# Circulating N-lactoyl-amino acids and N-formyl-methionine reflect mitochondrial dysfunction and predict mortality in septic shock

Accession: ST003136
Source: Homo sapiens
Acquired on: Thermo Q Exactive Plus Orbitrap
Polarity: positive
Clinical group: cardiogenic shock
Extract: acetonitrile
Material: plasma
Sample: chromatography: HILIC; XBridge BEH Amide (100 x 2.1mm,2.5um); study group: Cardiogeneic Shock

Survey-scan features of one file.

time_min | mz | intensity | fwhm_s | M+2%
3.79 | 229.155 | 6.3e4 | 5 | -
3.79 | 393.223 | 6.0e4 | 5 | -
3.79 | 102.066 | 5.1e4 | 12 | -
3.79 | 93.070 | 4.7e4 | 6 | -
3.79 | 502.050 | 4.5e4 | 15 | -
3.79 | 105.070 | 4.5e4 | 10 | -
3.81 | 150.113 | 4.7e5 | 6 | -
3.81 | 189.069 | 4.1e5 | 8 | -
3.81 | 180.102 | 3.0e5 | 10 | -
3.81 | 633.255 | 1.5e5 | 7 | -
3.81 | 323.171 | 1.4e5 | 10 | -
3.81 | 235.108 | 7.0e4 | 13 | -
3.81 | 546.154 | 5.8e4 | 8 | -
3.81 | 210.076 | 5.3e4 | 7 | -
3.83 | 347.222 | 5.8e4 | 5 | -
3.83 | 270.134 | 5.6e4 | 7 | -
3.83 | 348.039 | 4.0e4 | 5 | -
3.83 | 231.134 | 3.7e4 | 5 | -
3.85 | 100.022 | 7.1e5 | 6 | -
3.85 | 266.139 | 6.2e5 | 9 | -
3.85 | 244.066 | 5.0e5 | 7 | -
3.85 | 100.112 | 4.1e5 | 20 | -
3.85 | 274.119 | 1.6e5 | 6 | -
3.85 | 251.075 | 1.2e5 | 6 | -
3.85 | 269.138 | 1.1e5 | 5 | -
3.85 | 243.069 | 1.1e5 | 6 | -
3.85 | 147.027 | 8.9e4 | 5 | -
3.85 | 105.001 | 5.8e4 | 7 | -
3.85 | 279.159 | 5.8e4 | 22 | -
3.85 | 227.039 | 4.9e4 | 6 | -
3.87 | 162.055 | 7.2e5 | 5 | -
3.87 | 271.075 | 5.4e5 | 6 | -
3.87 | 257.226 | 4.5e5 | 4 | -
3.87 | 498.270 | 2.1e5 | 5 | -
3.87 | 299.139 | 2.0e5 | 12 | -
3.87 | 118.065 | 1.8e5 | 6 | -
3.87 | 626.281 | 1.6e5 | 5 | -
3.87 | 220.119 | 1.6e5 | 9 | -
3.87 | 269.088 | 1.2e5 | 6 | -
3.87 | 302.196 | 1.0e5 | 18 | -
3.87 | 167.045 | 9.6e4 | 5 | -
3.87 | 646.416 | 9.4e4 | 4 | -
3.87 | 314.779 | 7.2e4 | 10 | -
3.87 | 317.056 | 7.2e4 | 18 | -
3.87 | 206.118 | 6.9e4 | 9 | -
3.87 | 180.087 | 6.0e4 | 9 | -
3.87 | 364.142 | 5.4e4 | 11 | -
3.87 | 312.155 | 5.3e4 | 16 | -
3.87 | 335.124 | 5.2e4 | 11 | -
3.87 | 239.106 | 5.0e4 | 12 | -
3.87 | 154.061 | 4.8e4 | 28 | -
3.87 | 101.035 | 4.3e4 | 39 | -
3.87 | 290.106 | 3.9e4 | 9 | -
3.87 | 285.124 | 3.8e4 | 9 | -
3.87 | 174.957 | 3.8e4 | 9 | -
3.87 | 432.179 | 3.6e4 | 6 | -
3.87 | 312.782 | 3.5e4 | 10 | -
3.87 | 275.095 | 3.5e4 | 31 | -
3.89 | 137.046 | 7.9e5 | 7 | -
3.89 | 173.092 | 6.0e5 | 10 | -
3.89 | 298.115 | 4.1e5 | 6 | -
3.89 | 337.143 | 2.8e5 | 12 | -
3.89 | 166.072 | 2.7e5 | 6 | -
3.89 | 134.060 | 2.6e5 | 5 | -
3.89 | 301.118 | 2.2e5 | 13 | -
3.89 | 173.129 | 2.0e5 | 15 | -
3.89 | 203.082 | 1.7e5 | 10 | -
3.89 | 266.154 | 1.7e5 | 5 | -
3.89 | 429.239 | 1.4e5 | 5 | -
3.89 | 510.281 | 1.4e5 | 7 | -
3.89 | 89.035 | 1.2e5 | 12 | -
3.89 | 408.180 | 1.2e5 | 11 | -
3.89 | 256.821 | 1.1e5 | 11 | -
3.89 | 430.316 | 9.7e4 | 5 | -
3.89 | 254.824 | 8.5e4 | 10 | -
3.89 | 245.096 | 8.3e4 | 5 | -
3.89 | 270.170 | 7.5e4 | 6 | -
3.89 | 274.165 | 6.3e4 | 6 | -
3.89 | 235.133 | 5.6e4 | 5 | -
3.89 | 198.051 | 5.5e4 | 11 | -
3.89 | 258.818 | 5.5e4 | 8 | -
3.89 | 178.053 | 5.2e4 | 13 | -
3.89 | 142.061 | 5.2e4 | 36 | -
3.89 | 250.988 | 4.1e4 | 10 | -
3.89 | 316.777 | 4.1e4 | 9 | -
3.89 | 145.076 | 4.0e4 | 17 | -
3.89 | 201.051 | 3.9e4 | 7 | -
3.89 | 240.098 | 3.6e4 | 9 | -
3.91 | 162.058 | 4.1e5 | 6 | -
3.91 | 148.097 | 3.1e5 | 5 | -
3.91 | 145.032 | 2.9e5 | 6 | -
3.91 | 442.234 | 1.9e5 | 9 | -
3.91 | 237.087 | 1.7e5 | 5 | -
3.91 | 190.061 | 1.7e5 | 5 | -
3.91 | 219.077 | 1.7e5 | 8 | -
3.91 | 155.045 | 1.6e5 | 5 | -
3.91 | 406.163 | 1.5e5 | 5 | -
3.91 | 172.072 | 1.3e5 | 7 | -
3.91 | 196.865 | 1.2e5 | 11 | -
3.91 | 170.081 | 9.4e4 | 6 | -
3.91 | 136.050 | 9.0e4 | 5 | -
3.91 | 98.919 | 7.9e4 | 10 | -
3.91 | 112.896 | 6.9e4 | 10 | -
3.91 | 188.092 | 6.2e4 | 20 | -
3.91 | 234.070 | 5.7e4 | 5 | -
3.91 | 217.155 | 4.9e4 | 5 | -
3.91 | 341.009 | 4.5e4 | 6 | -
3.91 | 189.087 | 4.3e4 | 8 | -
3.91 | 152.057 | 4.1e4 | 5 | -
3.91 | 263.139 | 4.0e4 | 5 | -
3.91 | 200.859 | 4.0e4 | 8 | -
3.93 | 80.948 | 8.8e5 | 10 | -
3.93 | 134.027 | 5.3e5 | 5 | -
3.93 | 212.082 | 4.5e5 | 5 | -
3.93 | 82.945 | 3.2e5 | 11 | -
3.93 | 96.922 | 2.4e5 | 10 | -
3.93 | 230.054 | 2.3e5 | 5 | -
3.93 | 88.022 | 1.7e5 | 6 | -
3.93 | 219.084 | 1.6e5 | 5 | -
3.93 | 263.103 | 1.2e5 | 5 | -
3.93 | 198.862 | 1.2e5 | 10 | -
3.93 | 138.907 | 1.1e5 | 9 | -
3.93 | 186.113 | 1.1e5 | 9 | -
3.93 | 182.081 | 1.1e5 | 20 | -
3.93 | 343.006 | 1.0e5 | 9 | -
3.93 | 287.100 | 8.3e4 | 20 | -
3.93 | 345.003 | 7.8e4 | 9 | -
3.93 | 140.904 | 7.1e4 | 9 | -
3.93 | 245.113 | 6.5e4 | 12 | -
3.93 | 272.795 | 4.6e4 | 10 | -
3.93 | 196.097 | 4.3e4 | 6 | -
3.93 | 300.181 | 3.8e4 | 10 | -
3.93 | 347.000 | 3.7e4 | 5 | -
3.95 | 75.055 | 2.3e5 | 27 | -
3.95 | 379.107 | 1.2e5 | 5 | -
3.95 | 568.348 | 6.8e4 | 6 | -
3.95 | 128.933 | 6.1e4 | 12 | -
3.95 | 290.160 | 5.2e4 | 8 | -
3.95 | 162.113 | 4.1e4 | 9 | -
3.97 | 100.076 | 3.9e5 | 6 | -
3.97 | 174.113 | 2.6e5 | 6 | -
3.97 | 183.069 | 8.2e4 | 11 | -
3.97 | 176.038 | 7.6e4 | 6 | -
3.97 | 275.106 | 7.0e4 | 10 | -
3.97 | 180.066 | 5.7e4 | 5 | -
3.97 | 238.071 | 4.6e4 | 5 | -
3.97 | 164.071 | 4.1e4 | 6 | -
3.99 | 160.133 | 2.7e5 | 7 | -
3.99 | 73.076 | 2.0e5 | 6 | -
3.99 | 195.088 | 5.6e4 | 8 | -
3.99 | 325.176 | 5.0e4 | 5 | -
3.99 | 236.998 | 4.6e4 | 6 | -
3.99 | 216.077 | 4.1e4 | 6 | -
4.01 | 244.154 | 6.7e5 | 7 | -
4.01 | 265.035 | 3.2e5 | 8 | -
4.01 | 104.992 | 2.2e5 | 11 | -
4.01 | 323.197 | 6.9e4 | 10 | -
4.01 | 139.988 | 6.6e4 | 9 | -
4.03 | 144.081 | 1.2e6 | 4 | -
4.03 | 157.076 | 6.4e5 | 7 | -
4.03 | 475.133 | 6.2e5 | 8 | -
4.03 | 701.204 | 4.8e5 | 8 | -
4.03 | 679.222 | 4.4e5 | 7 | -
4.03 | 175.087 | 3.2e5 | 13 | -
4.03 | 117.057 | 3.1e5 | 4 | -
4.03 | 115.054 | 2.2e5 | 6 | -
4.03 | 158.154 | 2.2e5 | 6 | -
4.03 | 468.259 | 1.9e5 | 5 | -
4.03 | 380.256 | 1.6e5 | 18 | -
4.03 | 218.092 | 1.6e5 | 16 | -
4.03 | 346.155 | 1.5e5 | 5 | -
4.03 | 173.071 | 1.0e5 | 13 | -
4.03 | 395.195 | 9.8e4 | 24 | -
4.03 | 467.152 | 8.0e4 | 7 | -
4.03 | 670.407 | 6.6e4 | 6 | -
4.05 | 431.169 | 1.1e6 | 7 | -
4.05 | 91.054 | 4.3e5 | 5 | -
4.05 | 338.150 | 3.7e5 | 6 | -
4.05 | 453.151 | 3.4e5 | 6 | -
4.05 | 189.068 | 3.0e5 | 7 | -
4.05 | 160.076 | 2.7e5 | 7 | -
4.05 | 219.170 | 2.1e5 | 8 | -
4.05 | 221.092 | 1.9e5 | 8 | -
4.05 | 360.132 | 1.8e5 | 8 | -
4.05 | 74.023 | 1.7e5 | 5 | -
4.05 | 321.038 | 1.5e5 | 4 | -
4.05 | 201.065 | 1.4e5 | 5 | -
4.05 | 190.098 | 1.1e5 | 11 | -
4.05 | 263.150 | 8.9e4 | 5 | -
4.05 | 462.197 | 8.2e4 | 6 | -
4.05 | 355.004 | 8.0e4 | 11 | -
4.05 | 427.159 | 6.8e4 | 5 | -
4.05 | 148.039 | 4.8e4 | 39 | -
4.05 | 120.044 | 4.0e4 | 6 | -
4.07 | 130.065 | 1.1e6 | 7 | -
4.07 | 206.095 | 1.0e6 | 7 | -
4.07 | 170.060 | 7.1e5 | 7 | -
4.07 | 117.057 | 4.9e5 | 5 | -
4.07 | 143.073 | 4.1e5 | 9 | -
4.07 | 115.054 | 3.6e5 | 5 | -
4.07 | 142.065 | 2.5e5 | 6 | -
4.07 | 305.186 | 2.4e5 | 12 | -
4.07 | 228.076 | 1.7e5 | 7 | -
4.07 | 138.013 | 1.6e5 | 5 | -
4.07 | 235.071 | 1.6e5 | 12 | -
4.07 | 487.088 | 1.4e5 | 6 | -
4.07 | 111.092 | 6.9e4 | 32 | -
4.07 | 786.600 | 6.3e4 | 18 | -
4.07 | 392.287 | 5.5e4 | 52 | -
4.09 | 94.065 | 5.7e5 | 3 | -
4.09 | 143.073 | 3.5e5 | 8 | -
4.09 | 77.038 | 3.4e5 | 5 | -
4.09 | 611.343 | 2.2e5 | 8 | -
4.09 | 355.712 | 1.8e5 | 5 | -
4.09 | 408.251 | 1.7e5 | 6 | -
4.09 | 609.327 | 1.6e5 | 8 | -
4.09 | 307.144 | 9.4e4 | 5 | -
4.09 | 244.050 | 9.0e4 | 10 | -
4.09 | 758.569 | 8.6e4 | 19 | -
4.09 | 74.071 | 7.3e4 | 6 | -
4.09 | 128.107 | 7.1e4 | 45 | -
4.09 | 112.087 | 4.3e4 | 13 | -
4.09 | 138.066 | 3.8e4 | 23 | -
4.11 | 107.049 | 1.2e6 | 8 | -
4.11 | 364.225 | 1.0e6 | 5 | -
4.11 | 167.083 | 9.5e5 | 7 | -
4.11 | 91.054 | 9.3e5 | 7 | -
4.11 | 342.212 | 7.1e5 | 6 | -
4.11 | 190.086 | 7.0e5 | 6 | -
4.11 | 386.238 | 4.9e5 | 6 | -
4.11 | 207.112 | 4.6e5 | 7 | -
4.11 | 121.078 | 3.6e5 | 7 | -
4.11 | 710.416 | 3.3e5 | 5 | -
4.11 | 144.102 | 2.2e5 | 8 | -
4.11 | 333.699 | 1.7e5 | 3 | -
4.11 | 105.070 | 1.4e5 | 8 | -
4.11 | 200.140 | 1.3e5 | 14 | -
4.11 | 435.164 | 1.1e5 | 6 | -
4.11 | 89.038 | 1.0e5 | 8 | -
4.11 | 99.067 | 1.0e5 | 53 | -
4.11 | 810.600 | 9.7e4 | 14 | -
4.11 | 616.312 | 6.3e4 | 5 | -
4.13 | 593.333 | 1.2e6 | 8 | -
4.13 | 94.065 | 1.1e6 | 5 | -
4.13 | 136.076 | 7.1e5 | 7 | -
4.13 | 264.126 | 3.8e5 | 7 | -
4.13 | 85.028 | 3.7e5 | 8 | -
4.13 | 192.105 | 3.7e5 | 6 | -
4.13 | 175.079 | 2.9e5 | 7 | -
4.13 | 234.167 | 2.8e5 | 6 | -
4.13 | 163.086 | 1.9e5 | 7 | -
4.13 | 148.076 | 1.8e5 | 6 | -
4.13 | 477.213 | 1.8e5 | 13 | -
4.13 | 102.046 | 1.8e5 | 7 | -
4.13 | 479.127 | 1.7e5 | 7 | -
4.13 | 121.065 | 1.6e5 | 7 | -
4.13 | 176.128 | 1.4e5 | 11 | -
4.13 | 303.170 | 1.2e5 | 7 | -
4.13 | 158.118 | 1.0e5 | 16 | -
4.13 | 760.584 | 8.4e4 | 18 | -
4.13 | 659.328 | 8.1e4 | 15 | -
4.13 | 314.148 | 7.3e4 | 18 | -
4.13 | 321.181 | 6.8e4 | 10 | -
4.13 | 451.136 | 6.5e4 | 10 | -
4.13 | 147.113 | 6.5e4 | 10 | -
4.13 | 284.022 | 6.5e4 | 7 | -
4.13 | 115.075 | 5.7e4 | 8 | -
4.13 | 93.021 | 5.6e4 | 30 | -
4.15 | 253.056 | 1.0e6 | 7 | -
4.15 | 247.048 | 6.7e5 | 7 | -
4.15 | 539.267 | 5.5e5 | 6 | -
4.15 | 203.053 | 4.7e5 | 9 | -
4.15 | 166.159 | 2.9e5 | 7 | -
4.15 | 646.415 | 2.8e5 | 6 | -
4.15 | 166.061 | 2.7e5 | 8 | -
4.15 | 166.016 | 2.6e5 | 7 | -
4.15 | 436.122 | 2.3e5 | 7 | -
4.15 | 555.241 | 2.2e5 | 3 | -
4.15 | 583.293 | 2.2e5 | 5 | -
4.15 | 214.143 | 1.9e5 | 12 | -
4.15 | 220.064 | 1.9e5 | 5 | -
4.15 | 261.094 | 1.7e5 | 8 | -
4.15 | 282.027 | 1.6e5 | 9 | -
4.15 | 120.065 | 1.5e5 | 3 | -
4.15 | 236.171 | 1.5e5 | 6 | -
4.15 | 275.124 | 1.4e5 | 6 | -
4.15 | 651.371 | 1.2e5 | 6 | -
4.15 | 174.055 | 1.2e5 | 12 | -
4.15 | 226.082 | 1.2e5 | 6 | -
4.15 | 173.081 | 9.5e4 | 8 | -
4.15 | 782.568 | 7.7e4 | 12 | -
4.15 | 76.039 | 7.3e4 | 12 | -
4.15 | 333.078 | 6.8e4 | 10 | -
4.17 | 511.215 | 5.4e5 | 5 | -
4.17 | 591.317 | 3.4e5 | 7 | -
4.17 | 296.149 | 3.3e5 | 7 | -
4.17 | 473.259 | 1.8e5 | 5 | -
4.17 | 257.155 | 1.7e5 | 5 | -
4.17 | 154.061 | 1.6e5 | 5 | -
4.17 | 291.031 | 1.4e5 | 10 | -
4.17 | 189.159 | 1.2e5 | 8 | -
4.17 | 204.042 | 1.0e5 | 6 | -
4.17 | 116.082 | 7.9e4 | 30 | -
4.17 | 103.037 | 7.2e4 | 8 | -
4.17 | 228.232 | 7.0e4 | 8 | -
4.17 | 615.315 | 5.8e4 | 9 | -
4.19 | 173.092 | 1.0e6 | 7 | -
4.19 | 467.189 | 5.3e5 | 6 | -
4.19 | 132.095 | 5.0e5 | 6 | -
4.19 | 246.108 | 3.6e5 | 6 | -
4.19 | 429.233 | 3.6e5 | 6 | -
4.19 | 474.291 | 1.9e5 | 5 | -
4.19 | 103.039 | 1.6e5 | 5 | -
4.19 | 326.146 | 1.4e5 | 9 | -
4.19 | 135.003 | 1.0e5 | 12 | -
4.19 | 268.009 | 9.8e4 | 6 | -
4.19 | 89.071 | 7.2e4 | 59 | -
4.19 | 448.077 | 6.8e4 | 7 | -
4.19 | 95.060 | 4.2e4 | 26 | -
4.21 | 385.206 | 1.2e6 | 6 | -
4.21 | 132.096 | 1.2e6 | 5 | -
4.21 | 423.162 | 1.1e6 | 6 | -
4.21 | 430.265 | 3.8e5 | 5 | -
4.21 | 191.081 | 3.8e5 | 7 | -
4.21 | 132.093 | 2.2e5 | 6 | -
4.21 | 223.021 | 1.7e5 | 7 | -
4.21 | 203.139 | 1.6e5 | 6 | -
4.21 | 361.166 | 1.2e5 | 6 | -
4.21 | 287.160 | 9.2e4 | 9 | -
4.21 | 100.556 | 8.5e4 | 5 | -
4.21 | 89.058 | 7.8e4 | 7 | -
4.21 | 344.194 | 6.7e4 | 9 | -
4.23 | 176.066 | 1.1e6 | 7 | -
4.23 | 443.260 | 2.9e5 | 5 | -
4.23 | 516.302 | 2.4e5 | 5 | -
4.23 | 89.060 | 1.6e5 | 13 | -
4.23 | 234.024 | 1.4e5 | 6 | -
4.23 | 289.070 | 1.2e5 | 11 | -
4.23 | 375.082 | 7.8e4 | 5 | -
4.23 | 147.149 | 7.5e4 | 9 | -
4.23 | 113.071 | 6.0e4 | 25 | -
4.23 | 128.933 | 5.5e4 | 7 | -
4.23 | 162.113 | 5.1e4 | 24 | -
4.23 | 418.143 | 4.9e4 | 8 | -
4.23 | 317.161 | 4.1e4 | 7 | -
4.25 | 379.136 | 1.2e6 | 5 | -
4.25 | 115.087 | 7.0e5 | 5 | -
4.25 | 399.234 | 5.7e5 | 5 | -
4.25 | 173.129 | 4.2e5 | 7 | -
4.25 | 472.275 | 3.7e5 | 5 | -
4.25 | 248.043 | 2.7e5 | 8 | -
4.25 | 329.142 | 1.8e5 | 5 | -
4.25 | 188.092 | 1.7e5 | 5 | -
4.25 | 835.914 | 1.1e5 | 7 | -
4.25 | 75.031 | 9.1e4 | 7 | -
4.25 | 131.278 | 8.6e4 | 6 | -
4.25 | 170.081 | 7.7e4 | 6 | -
4.25 | 190.107 | 7.2e4 | 5 | -
4.25 | 675.323 | 6.2e4 | 16 | -
4.25 | 266.105 | 4.3e4 | 8 | -
4.27 | 335.110 | 6.1e5 | 5 | -
4.27 | 355.207 | 6.1e5 | 6 | -
4.27 | 428.249 | 5.3e5 | 5 | -
4.27 | 942.940 | 3.1e5 | 7 | -
4.27 | 366.187 | 1.5e5 | 6 | -
4.27 | 154.084 | 1.4e5 | 8 | -
4.27 | 279.144 | 1.2e5 | 5 | -
4.27 | 159.076 | 9.8e4 | 5 | -
4.27 | 981.949 | 9.2e4 | 6 | -
4.27 | 184.064 | 8.9e4 | 6 | -
4.27 | 155.087 | 3.9e4 | 9 | -
4.27 | 177.112 | 3.9e4 | 6 | -
4.29 | 115.087 | 1.1e6 | 10 | -
4.29 | 132.098 | 9.6e5 | 5 | -
4.29 | 777.861 | 6.6e5 | 6 | -
4.29 | 273.048 | 6.0e5 | 7 | -
4.29 | 815.817 | 5.9e5 | 7 | -
4.29 | 342.212 | 5.7e5 | 6 | -
4.29 | 176.029 | 4.7e5 | 5 | -
4.29 | 857.802 | 2.9e5 | 6 | -
4.29 | 132.066 | 2.2e5 | 7 | -
4.29 | 217.068 | 1.9e5 | 12 | -
4.29 | 100.993 | 1.9e5 | 5 | -
4.29 | 90.055 | 1.8e5 | 6 | -
4.29 | 132.053 | 1.7e5 | 9 | -
4.29 | 181.046 | 1.4e5 | 5 | -
4.29 | 859.798 | 8.6e4 | 6 | -
4.29 | 137.082 | 8.3e4 | 6 | -
4.29 | 93.065 | 8.0e4 | 11 | -
4.29 | 157.061 | 7.8e4 | 6 | -
4.29 | 70.065 | 5.8e4 | 13 | -
4.29 | 87.044 | 5.4e4 | 7 | -
4.29 | 88.870 | 5.3e4 | 5 | -
4.31 | 384.223 | 3.6e5 | 4 | -
4.31 | 187.058 | 2.2e5 | 6 | -
4.31 | 190.155 | 1.7e5 | 5 | -
4.31 | 223.108 | 1.4e5 | 6 | -
4.31 | 117.114 | 1.4e5 | 12 | -
4.31 | 640.369 | 1.3e5 | 7 | -
4.31 | 176.139 | 1.1e5 | 28 | -
